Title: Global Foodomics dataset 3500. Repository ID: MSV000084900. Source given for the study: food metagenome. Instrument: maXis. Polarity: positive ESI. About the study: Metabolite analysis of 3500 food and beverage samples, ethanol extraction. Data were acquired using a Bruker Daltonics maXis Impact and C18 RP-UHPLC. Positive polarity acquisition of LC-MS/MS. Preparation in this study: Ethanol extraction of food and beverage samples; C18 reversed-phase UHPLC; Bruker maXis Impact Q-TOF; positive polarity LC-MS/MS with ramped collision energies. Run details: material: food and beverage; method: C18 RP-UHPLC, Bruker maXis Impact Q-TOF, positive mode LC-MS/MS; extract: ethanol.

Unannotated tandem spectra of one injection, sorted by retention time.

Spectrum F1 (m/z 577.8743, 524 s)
peaks <- data.frame(mass_to_charge = c(89.059, 99.044, 121.102, 133.086, 135.118, 155.070, 177.113, 265.253, 309.280, 310.283, 349.186, 391.195, 393.211, 435.224),
  h = c(4, 2, 3, 6, 4, 2, 2, 3, 100, 23, 2, 2, 2, 3))

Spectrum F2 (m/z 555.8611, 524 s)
peaks <- data.frame(mass_to_charge = c(89.059, 99.043, 109.101, 121.102, 133.086, 135.118, 247.243, 265.253, 309.280, 310.284, 311.285, 349.183, 391.195, 435.221),
  h = c(3, 2, 2, 2, 5, 2, 2, 4, 100, 20, 3, 2, 2, 2))

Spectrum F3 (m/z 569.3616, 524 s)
peaks <- data.frame(mass_to_charge = c(89.059, 99.044, 121.102, 133.087, 155.072, 177.113, 309.280, 310.281, 479.250, 536.329, 536.825, 537.328, 544.317, 567.389),
  h = c(4, 3, 4, 9, 3, 4, 100, 24, 3, 13, 11, 6, 3, 3))

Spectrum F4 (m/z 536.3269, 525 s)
peaks <- data.frame(mass_to_charge = c(87.044, 89.061, 95.087, 99.045, 109.101, 121.101, 133.086, 265.254, 309.280, 310.283, 311.286, 533.313, 533.819, 536.326),
  h = c(1, 2, 1, 1, 1, 1, 2, 1, 36, 9, 1, 2, 2, 100))

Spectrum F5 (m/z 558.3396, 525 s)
peaks <- data.frame(mass_to_charge = c(89.061, 95.084, 99.044, 133.086, 135.116, 177.113, 265.250, 309.280, 310.283, 311.286, 349.186, 555.331, 555.828, 558.339),
  h = c(2, 1, 1, 3, 1, 1, 1, 54, 12, 2, 1, 1, 1, 100))

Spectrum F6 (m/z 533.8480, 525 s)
peaks <- data.frame(mass_to_charge = c(89.061, 95.086, 99.044, 109.101, 121.101, 133.086, 135.117, 265.252, 309.279, 310.283, 311.288, 331.174, 391.193, 435.221),
  h = c(3, 2, 2, 2, 2, 5, 4, 3, 100, 21, 2, 2, 2, 2))

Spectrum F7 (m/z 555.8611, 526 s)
peaks <- data.frame(mass_to_charge = c(89.060, 95.086, 109.101, 121.101, 133.087, 135.118, 144.077, 166.090, 177.114, 247.243, 265.253, 309.280, 310.283, 311.284),
  h = c(3, 2, 2, 2, 5, 3, 3, 2, 3, 2, 3, 100, 19, 2))

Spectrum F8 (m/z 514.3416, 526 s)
peaks <- data.frame(mass_to_charge = c(89.060, 95.085, 99.045, 121.101, 133.086, 135.116, 265.252, 309.280, 310.283, 311.286, 477.229, 511.303, 511.807, 512.312),
  h = c(4, 2, 3, 3, 5, 2, 2, 100, 23, 4, 2, 7, 6, 3))

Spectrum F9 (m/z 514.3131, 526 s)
peaks <- data.frame(mass_to_charge = c(83.086, 89.061, 95.085, 121.102, 133.086, 135.115, 265.252, 309.280, 310.283, 311.288, 511.303, 511.804, 512.305, 514.313),
  h = c(1, 2, 1, 1, 2, 1, 1, 38, 10, 1, 4, 3, 1, 100))

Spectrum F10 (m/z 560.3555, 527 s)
peaks <- data.frame(mass_to_charge = c(89.059, 133.086, 144.078, 177.112, 309.279, 310.283, 311.285, 349.184, 393.211, 557.346, 557.846, 558.338, 558.842, 560.355),
  h = c(1, 2, 1, 1, 31, 6, 1, 1, 1, 1, 1, 2, 1, 100))

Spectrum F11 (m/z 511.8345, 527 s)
peaks <- data.frame(mass_to_charge = c(89.060, 95.085, 97.101, 99.045, 109.101, 111.043, 121.102, 133.087, 135.115, 265.255, 305.149, 309.280, 310.283, 311.286),
  h = c(5, 3, 3, 3, 3, 3, 4, 5, 4, 5, 3, 100, 22, 3))

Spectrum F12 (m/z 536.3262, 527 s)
peaks <- data.frame(mass_to_charge = c(89.060, 95.086, 109.101, 121.100, 133.086, 135.117, 177.111, 265.255, 309.279, 310.283, 311.285, 393.213, 437.238, 536.325),
  h = c(4, 2, 2, 2, 7, 3, 3, 2, 100, 22, 3, 2, 2, 6))

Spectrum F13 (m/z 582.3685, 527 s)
peaks <- data.frame(mass_to_charge = c(133.087, 144.078, 309.279, 310.283, 311.285, 349.179, 437.233, 492.803, 538.342, 568.338, 580.350, 580.763, 580.854, 582.367),
  h = c(2, 2, 41, 10, 2, 2, 3, 2, 1, 1, 100, 2, 58, 53))

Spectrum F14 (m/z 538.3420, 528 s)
peaks <- data.frame(mass_to_charge = c(121.100, 133.087, 135.117, 265.254, 305.155, 309.280, 310.283, 311.287, 349.184, 393.210, 535.333, 535.832, 536.332, 538.342),
  h = c(1, 1, 1, 1, 1, 33, 9, 1, 1, 1, 1, 1, 2, 100))

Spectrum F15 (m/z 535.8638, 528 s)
peaks <- data.frame(mass_to_charge = c(83.086, 89.059, 95.085, 121.101, 133.086, 135.117, 177.112, 265.254, 309.280, 310.283, 311.286, 349.185, 393.210, 437.238),
  h = c(2, 5, 3, 3, 7, 3, 3, 3, 100, 23, 4, 3, 4, 2))

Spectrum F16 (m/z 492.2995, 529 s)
peaks <- data.frame(mass_to_charge = c(89.058, 95.085, 121.101, 133.086, 135.115, 149.130, 177.109, 265.249, 309.280, 310.282, 311.288, 489.289, 489.792, 492.298),
  h = c(4, 3, 5, 8, 2, 3, 1, 2, 100, 21, 2, 3, 1, 19))

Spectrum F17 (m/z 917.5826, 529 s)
peaks <- data.frame(mass_to_charge = c(133.086, 309.280, 310.284, 311.287, 917.583),
  h = c(1, 5, 4, 1, 100))

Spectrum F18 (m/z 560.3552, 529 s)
peaks <- data.frame(mass_to_charge = c(89.059, 133.084, 309.278, 310.283, 349.181, 516.331, 558.236, 558.339, 558.841, 560.355),
  h = c(2, 2, 28, 7, 1, 2, 1, 100, 62, 26))

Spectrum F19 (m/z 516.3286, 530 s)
peaks <- data.frame(mass_to_charge = c(89.060, 95.086, 121.101, 133.085, 135.116, 265.252, 309.280, 310.284, 393.213, 437.236, 513.317, 513.821, 514.312, 516.329),
  h = c(2, 2, 1, 2, 2, 1, 33, 8, 1, 1, 2, 2, 2, 100))

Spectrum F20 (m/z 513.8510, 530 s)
peaks <- data.frame(mass_to_charge = c(89.060, 95.087, 121.100, 133.086, 135.116, 149.133, 177.113, 265.255, 309.280, 310.283, 311.290, 353.306, 393.209, 437.236),
  h = c(5, 4, 3, 5, 4, 3, 3, 3, 100, 23, 3, 3, 3, 2))

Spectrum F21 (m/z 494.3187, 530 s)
peaks <- data.frame(mass_to_charge = c(89.060, 95.086, 121.101, 133.087, 135.118, 247.242, 265.254, 309.279, 310.283, 311.288, 491.305, 491.811, 492.310, 494.315),
  h = c(2, 2, 2, 3, 2, 1, 2, 45, 10, 1, 4, 3, 2, 100))

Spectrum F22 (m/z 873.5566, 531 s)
peaks <- data.frame(mass_to_charge = c(133.087, 309.279, 310.283, 311.289, 873.557),
  h = c(1, 8, 3, 1, 100))

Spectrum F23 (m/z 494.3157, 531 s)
peaks <- data.frame(mass_to_charge = c(89.060, 121.101, 133.087, 135.117, 174.073, 196.087, 218.099, 309.279, 310.282, 491.304, 491.808, 492.303, 492.805, 494.315),
  h = c(1, 2, 1, 1, 1, 1, 2, 36, 9, 3, 3, 2, 1, 100))

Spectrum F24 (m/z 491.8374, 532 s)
peaks <- data.frame(mass_to_charge = c(81.072, 95.087, 97.101, 109.102, 121.102, 133.086, 135.115, 161.066, 174.071, 177.109, 265.255, 309.280, 310.286, 349.186),
  h = c(4, 4, 3, 3, 4, 4, 4, 3, 3, 4, 4, 100, 20, 4))

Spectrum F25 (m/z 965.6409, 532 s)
peaks <- data.frame(mass_to_charge = c(89.060, 133.085, 309.280, 310.283, 311.286, 442.365, 785.504, 829.523, 830.538, 877.586, 961.612, 962.612, 963.612, 965.640),
  h = c(1, 2, 11, 8, 2, 1, 1, 1, 1, 1, 15, 19, 6, 100))

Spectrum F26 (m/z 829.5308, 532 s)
peaks <- data.frame(mass_to_charge = c(89.059, 133.085, 134.090, 177.115, 184.074, 309.280, 310.284, 311.285, 441.352, 811.577, 812.557, 812.598, 827.719, 829.531),
  h = c(1, 3, 1, 1, 2, 35, 9, 1, 1, 1, 1, 1, 1, 100))

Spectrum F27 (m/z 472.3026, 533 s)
peaks <- data.frame(mass_to_charge = c(309.277, 310.279, 469.291, 469.785, 470.294, 472.302),
  h = c(35, 6, 16, 7, 8, 100))

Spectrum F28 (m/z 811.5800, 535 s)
peaks <- data.frame(mass_to_charge = c(89.060, 133.086, 177.114, 184.074, 185.076, 291.268, 309.280, 310.282, 311.287, 335.297, 353.307),
  h = c(3, 7, 4, 40, 2, 1, 100, 23, 3, 1, 3))

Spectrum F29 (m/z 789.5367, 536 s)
peaks <- data.frame(mass_to_charge = c(184.074, 309.280, 310.283, 311.287, 786.506, 789.536),
  h = c(3, 4, 4, 1, 1, 100))

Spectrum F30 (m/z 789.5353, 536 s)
peaks <- data.frame(mass_to_charge = c(184.074, 309.280, 310.283, 311.285, 786.508, 789.536),
  h = c(4, 4, 4, 1, 1, 100))

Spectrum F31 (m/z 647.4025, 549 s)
peaks <- data.frame(mass_to_charge = c(232.126, 309.282, 311.296, 312.296, 347.179, 441.294, 645.471, 647.401),
  h = c(4, 11, 34, 6, 4, 4, 3, 100))

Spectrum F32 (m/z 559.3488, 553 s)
peaks <- data.frame(mass_to_charge = c(133.088, 309.268, 311.294, 312.303, 559.347),
  h = c(2, 2, 20, 3, 100))

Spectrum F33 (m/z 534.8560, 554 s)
peaks <- data.frame(mass_to_charge = c(311.296, 312.298, 533.286),
  h = c(100, 39, 18))

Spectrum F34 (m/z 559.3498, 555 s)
peaks <- data.frame(mass_to_charge = c(309.282, 311.297, 312.300, 559.344),
  h = c(22, 100, 16, 56))

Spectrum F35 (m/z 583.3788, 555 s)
peaks <- data.frame(mass_to_charge = c(311.296, 580.352, 581.360, 583.376),
  h = c(24, 5, 5, 100))

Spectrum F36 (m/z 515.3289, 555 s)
peaks <- data.frame(mass_to_charge = c(311.258, 311.297, 513.384, 515.322),
  h = c(4, 21, 4, 100))

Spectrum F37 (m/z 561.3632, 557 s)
peaks <- data.frame(mass_to_charge = c(282.280, 311.297, 312.294, 561.363),
  h = c(5, 30, 7, 100))

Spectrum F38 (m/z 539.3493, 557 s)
peaks <- data.frame(mass_to_charge = c(311.296, 312.301, 536.619, 537.333, 539.350),
  h = c(32, 10, 7, 3, 100))

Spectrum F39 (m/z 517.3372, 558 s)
peaks <- data.frame(mass_to_charge = c(311.293, 312.296, 479.273, 517.337),
  h = c(29, 4, 3, 100))

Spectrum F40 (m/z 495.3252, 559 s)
peaks <- data.frame(mass_to_charge = c(184.888, 311.295, 312.296, 495.321),
  h = c(8, 16, 12, 100))

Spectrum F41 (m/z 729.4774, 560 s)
peaks <- data.frame(mass_to_charge = c(727.510, 729.478),
  h = c(6, 100))

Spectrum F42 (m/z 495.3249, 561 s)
peaks <- data.frame(mass_to_charge = c(184.071, 493.311, 495.329),
  h = c(33, 34, 100))

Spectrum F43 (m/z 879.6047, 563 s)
peaks <- data.frame(mass_to_charge = c(309.281, 311.297, 312.297, 875.566, 876.544, 877.581, 879.604),
  h = c(4, 5, 4, 1, 1, 2, 100))

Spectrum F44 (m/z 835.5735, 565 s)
peaks <- data.frame(mass_to_charge = c(146.982, 184.072, 309.281, 311.296, 312.299, 654.616, 655.624, 778.606, 779.616, 835.577),
  h = c(4, 3, 7, 7, 4, 5, 4, 7, 4, 100))

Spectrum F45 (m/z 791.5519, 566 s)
peaks <- data.frame(mass_to_charge = c(86.097, 125.000, 184.074, 185.077, 186.078, 309.276, 603.539, 604.545, 605.553, 606.561, 788.614, 789.518, 789.627, 791.551),
  h = c(3, 2, 100, 9, 3, 2, 3, 3, 5, 3, 7, 3, 7, 48))

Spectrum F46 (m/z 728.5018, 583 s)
peaks <- data.frame(mass_to_charge = c(389.245, 728.500),
  h = c(5, 100))

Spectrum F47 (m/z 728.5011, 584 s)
peaks <- data.frame(mass_to_charge = c(184.073, 679.477, 728.499),
  h = c(6, 6, 100))

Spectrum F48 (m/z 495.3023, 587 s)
peaks <- data.frame(mass_to_charge = c(184.073, 363.209, 495.303),
  h = c(1, 1, 100))

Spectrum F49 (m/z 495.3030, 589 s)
peaks <- data.frame(mass_to_charge = c(494.486, 494.570, 495.220, 495.302, 495.570),
  h = c(3, 100, 2, 53, 29))

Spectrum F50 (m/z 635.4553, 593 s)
peaks <- data.frame(mass_to_charge = c(117.033, 145.028, 149.061, 177.055, 178.060, 617.441, 618.445, 633.515),
  h = c(1, 12, 2, 100, 13, 3, 1, 2))

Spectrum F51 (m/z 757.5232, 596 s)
peaks <- data.frame(mass_to_charge = c(184.073, 186.124, 389.256, 448.296, 564.385, 575.510, 679.470, 757.522),
  h = c(55, 3, 4, 4, 3, 8, 3, 100))

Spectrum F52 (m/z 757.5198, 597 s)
peaks <- data.frame(mass_to_charge = c(117.091, 175.132, 184.075, 447.302, 575.495, 621.415, 757.522),
  h = c(4, 4, 58, 4, 7, 6, 100))

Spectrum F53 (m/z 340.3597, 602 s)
peaks <- data.frame(mass_to_charge = c(88.076, 338.343, 340.359),
  h = c(10, 20, 100))

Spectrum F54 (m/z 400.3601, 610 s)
peaks <- data.frame(mass_to_charge = c(103.055, 115.054, 115.961, 130.066, 148.076, 149.082, 184.075, 264.285, 397.467, 398.467, 400.361),
  h = c(4, 5, 5, 36, 45, 7, 7, 5, 9, 3, 100))

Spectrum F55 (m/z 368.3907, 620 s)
peaks <- data.frame(mass_to_charge = c(144.140, 203.057, 368.391),
  h = c(14, 5, 100))

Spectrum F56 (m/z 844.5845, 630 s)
peaks <- data.frame(mass_to_charge = c(157.102, 157.125, 184.071, 186.127, 389.259, 447.295, 563.376, 795.548, 844.589),
  h = c(4, 3, 8, 3, 3, 6, 4, 3, 100))

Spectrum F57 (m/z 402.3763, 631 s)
peaks <- data.frame(mass_to_charge = c(132.081, 133.082, 150.091, 151.093, 402.376),
  h = c(25, 10, 97, 9, 100))

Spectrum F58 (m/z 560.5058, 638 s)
peaks <- data.frame(mass_to_charge = c(119.087, 133.101, 147.120, 245.227, 250.258, 251.255, 262.255, 263.258, 280.265, 542.494),
  h = c(5, 4, 4, 5, 8, 3, 100, 30, 23, 6))

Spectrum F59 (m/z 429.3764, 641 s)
peaks <- data.frame(mass_to_charge = c(149.098, 151.075, 163.114, 165.091, 166.094, 175.115, 177.091, 189.127, 191.109, 201.126, 205.124, 219.138, 261.182, 429.378),
  h = c(20, 7, 13, 100, 8, 5, 18, 6, 19, 6, 20, 10, 5, 21))

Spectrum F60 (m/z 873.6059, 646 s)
peaks <- data.frame(mass_to_charge = c(117.095, 190.902, 389.249, 447.294, 505.332, 523.481, 575.514, 577.513, 621.421, 737.492, 853.600, 873.608),
  h = c(4, 4, 3, 6, 4, 4, 4, 5, 5, 3, 6, 100))

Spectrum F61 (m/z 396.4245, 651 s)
peaks <- data.frame(mass_to_charge = c(116.106, 172.172, 173.174, 200.204, 228.234, 256.266, 284.297, 396.424),
  h = c(1, 15, 1, 6, 3, 4, 4, 100))

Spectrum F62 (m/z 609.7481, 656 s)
peaks <- data.frame(mass_to_charge = c(236.239, 607.539, 609.750),
  h = c(5, 7, 100))

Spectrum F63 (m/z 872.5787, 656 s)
peaks <- data.frame(mass_to_charge = c(87.045, 229.139, 417.246, 475.289, 523.487, 549.497, 577.514, 591.377, 650.416, 707.463, 765.506, 766.514, 869.754, 872.583),
  h = c(4, 3, 3, 6, 4, 5, 4, 5, 3, 3, 3, 3, 4, 100))

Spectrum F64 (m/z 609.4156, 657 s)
peaks <- data.frame(mass_to_charge = c(105.071, 236.234, 409.282, 447.293, 505.332, 609.418),
  h = c(7, 5, 5, 8, 6, 100))

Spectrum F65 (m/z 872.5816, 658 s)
peaks <- data.frame(mass_to_charge = c(87.046, 319.221, 417.256, 533.338, 591.374, 649.430, 870.090, 872.583),
  h = c(7, 5, 6, 6, 5, 6, 6, 100))

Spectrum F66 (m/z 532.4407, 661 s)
peaks <- data.frame(mass_to_charge = c(147.082, 153.093, 165.092, 195.104, 207.104, 208.107, 249.113, 250.120, 280.264, 365.111, 431.394, 473.403, 474.399, 532.439),
  h = c(2, 3, 12, 2, 100, 16, 13, 2, 2, 2, 2, 5, 2, 3))

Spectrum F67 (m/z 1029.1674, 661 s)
peaks <- data.frame(mass_to_charge = c(89.061, 133.069, 133.090, 137.062, 307.268, 308.270, 309.278, 310.289, 941.115, 941.612, 950.124, 1026.675, 1027.188, 1029.166),
  h = c(2, 2, 4, 2, 20, 5, 24, 8, 6, 7, 2, 7, 3, 100))

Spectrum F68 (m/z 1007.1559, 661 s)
peaks <- data.frame(mass_to_charge = c(133.089, 177.128, 307.267, 308.265, 309.240, 309.282, 310.287, 919.600, 928.104, 1004.159, 1004.682, 1005.176, 1005.623, 1007.153),
  h = c(3, 2, 18, 2, 3, 33, 8, 2, 2, 3, 5, 3, 2, 100))

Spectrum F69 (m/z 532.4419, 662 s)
peaks <- data.frame(mass_to_charge = c(135.080, 147.082, 149.098, 153.092, 165.092, 195.103, 207.104, 208.106, 209.109, 249.115, 250.116, 262.255, 431.392, 473.402),
  h = c(1, 2, 2, 3, 12, 2, 100, 13, 2, 12, 2, 1, 2, 3))

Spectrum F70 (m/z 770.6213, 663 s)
peaks <- data.frame(mass_to_charge = c(250.255, 262.256, 263.260, 280.268, 328.324, 560.547, 572.545, 573.552, 574.564, 590.560, 591.561, 727.495, 752.609, 767.149),
  h = c(12, 100, 19, 14, 8, 10, 27, 15, 7, 15, 9, 5, 11, 6))

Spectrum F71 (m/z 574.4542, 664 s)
peaks <- data.frame(mass_to_charge = c(149.099, 153.092, 165.094, 195.105, 207.103, 208.107, 209.111, 247.131, 249.112, 250.121, 431.389, 473.406, 474.407, 571.511),
  h = c(2, 5, 9, 2, 100, 14, 2, 2, 11, 2, 3, 3, 2, 2))

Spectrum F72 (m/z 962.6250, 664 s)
peaks <- data.frame(mass_to_charge = c(89.061, 95.085, 133.088, 177.113, 307.267, 308.274, 309.282, 310.283, 874.575, 875.062, 940.609, 960.129, 960.647, 962.624),
  h = c(2, 1, 2, 2, 13, 4, 26, 6, 1, 2, 2, 2, 4, 100))

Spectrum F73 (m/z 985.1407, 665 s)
peaks <- data.frame(mass_to_charge = c(89.060, 307.265, 308.269, 309.283, 310.286, 897.087, 897.585, 901.600, 902.105, 902.606, 903.119, 962.630, 982.664, 985.141),
  h = c(3, 17, 5, 27, 4, 6, 4, 4, 4, 4, 2, 3, 3, 100))

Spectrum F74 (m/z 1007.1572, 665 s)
peaks <- data.frame(mass_to_charge = c(133.085, 307.265, 308.278, 309.281, 310.284, 918.594, 919.101, 919.601, 920.103, 940.605, 941.114, 996.164, 1004.685, 1007.154),
  h = c(6, 24, 5, 27, 3, 5, 22, 17, 12, 4, 6, 3, 5, 100))

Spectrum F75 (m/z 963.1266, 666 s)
peaks <- data.frame(mass_to_charge = c(89.061, 307.266, 308.269, 309.282, 310.287, 331.173, 792.602, 875.072, 875.562, 885.080, 941.115, 960.644, 961.619, 963.126),
  h = c(2, 11, 2, 20, 4, 2, 3, 3, 2, 2, 2, 3, 2, 100))

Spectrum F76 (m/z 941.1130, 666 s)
peaks <- data.frame(mass_to_charge = c(89.060, 109.107, 133.087, 175.100, 265.253, 307.266, 308.271, 309.282, 310.286, 938.146, 938.626, 941.113),
  h = c(1, 1, 4, 1, 1, 14, 2, 22, 3, 1, 2, 100))

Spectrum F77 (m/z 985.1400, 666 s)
peaks <- data.frame(mass_to_charge = c(307.267, 308.272, 309.281, 310.284, 896.580, 897.088, 897.580, 898.088, 901.612, 902.115, 902.601, 918.601, 940.616, 985.142),
  h = c(17, 8, 17, 6, 3, 9, 16, 8, 4, 10, 5, 6, 3, 100))

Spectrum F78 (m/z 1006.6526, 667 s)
peaks <- data.frame(mass_to_charge = c(133.086, 307.264, 309.283, 310.288, 897.093, 918.599, 919.097, 919.606, 920.102, 920.603, 940.613, 941.123, 941.617, 1006.650),
  h = c(9, 25, 30, 7, 11, 51, 99, 58, 21, 15, 12, 7, 7, 100))

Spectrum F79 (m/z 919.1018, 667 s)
peaks <- data.frame(mass_to_charge = c(89.061, 133.090, 263.240, 307.266, 309.281, 310.284, 311.286, 896.576, 916.627, 917.595, 919.100),
  h = c(2, 3, 2, 22, 23, 5, 2, 2, 2, 2, 100))

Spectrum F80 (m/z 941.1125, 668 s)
peaks <- data.frame(mass_to_charge = c(133.086, 263.240, 265.253, 307.266, 308.271, 309.281, 310.290, 525.300, 827.709, 853.063, 853.548, 862.564, 874.572, 941.112),
  h = c(3, 2, 3, 17, 3, 21, 3, 2, 2, 4, 2, 2, 4, 100))

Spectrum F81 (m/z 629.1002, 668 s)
peaks <- data.frame(mass_to_charge = c(447.297, 627.529, 629.102),
  h = c(6, 5, 100))

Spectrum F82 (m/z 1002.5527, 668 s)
peaks <- data.frame(mass_to_charge = c(307.268, 309.282, 897.086, 918.598, 919.099, 919.601, 920.107, 920.595, 940.613, 941.611, 962.632),
  h = c(7, 11, 4, 83, 100, 55, 27, 11, 8, 7, 4))

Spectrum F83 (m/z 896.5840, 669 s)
peaks <- data.frame(mass_to_charge = c(117.094, 133.085, 261.173, 307.271, 308.270, 309.282, 310.288, 475.296, 533.323, 649.429, 707.458, 818.541, 896.586),
  h = c(2, 2, 3, 12, 3, 20, 3, 2, 3, 3, 2, 3, 100))

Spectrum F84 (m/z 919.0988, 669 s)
peaks <- data.frame(mass_to_charge = c(123.120, 265.252, 307.264, 309.281, 310.280, 831.041, 831.543, 852.557, 853.051, 896.593, 916.625, 917.119, 919.098),
  h = c(2, 2, 10, 18, 3, 3, 2, 3, 2, 3, 3, 3, 100))

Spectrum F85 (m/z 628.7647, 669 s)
peaks <- data.frame(mass_to_charge = c(389.256, 409.274, 438.293, 467.310, 505.340, 563.374, 628.765),
  h = c(6, 5, 12, 6, 5, 5, 100))

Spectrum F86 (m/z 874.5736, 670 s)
peaks <- data.frame(mass_to_charge = c(95.087, 263.247, 307.268, 309.284, 310.288, 523.473, 577.525, 796.534, 872.584, 874.572),
  h = c(3, 3, 7, 15, 3, 3, 5, 5, 11, 100))

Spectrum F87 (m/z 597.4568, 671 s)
peaks <- data.frame(mass_to_charge = c(259.095, 537.399, 595.392, 597.457),
  h = c(2, 2, 2, 100))

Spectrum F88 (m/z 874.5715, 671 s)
peaks <- data.frame(mass_to_charge = c(265.254, 307.266, 309.281, 310.281, 551.503, 872.582, 874.573),
  h = c(4, 9, 15, 5, 4, 16, 100))

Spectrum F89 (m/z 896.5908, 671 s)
peaks <- data.frame(mass_to_charge = c(133.086, 307.266, 309.283, 310.281, 601.520, 809.029, 818.550, 896.583),
  h = c(5, 13, 17, 5, 5, 7, 8, 100))

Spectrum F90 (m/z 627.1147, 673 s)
peaks <- data.frame(mass_to_charge = c(389.256, 447.298, 496.338, 505.335, 530.387, 563.385, 621.424, 623.038, 624.040, 624.382, 625.040, 625.318),
  h = c(23, 22, 20, 27, 20, 23, 30, 25, 100, 42, 26, 19))

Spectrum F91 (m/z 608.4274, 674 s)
peaks <- data.frame(mass_to_charge = c(607.357, 608.430),
  h = c(5, 100))
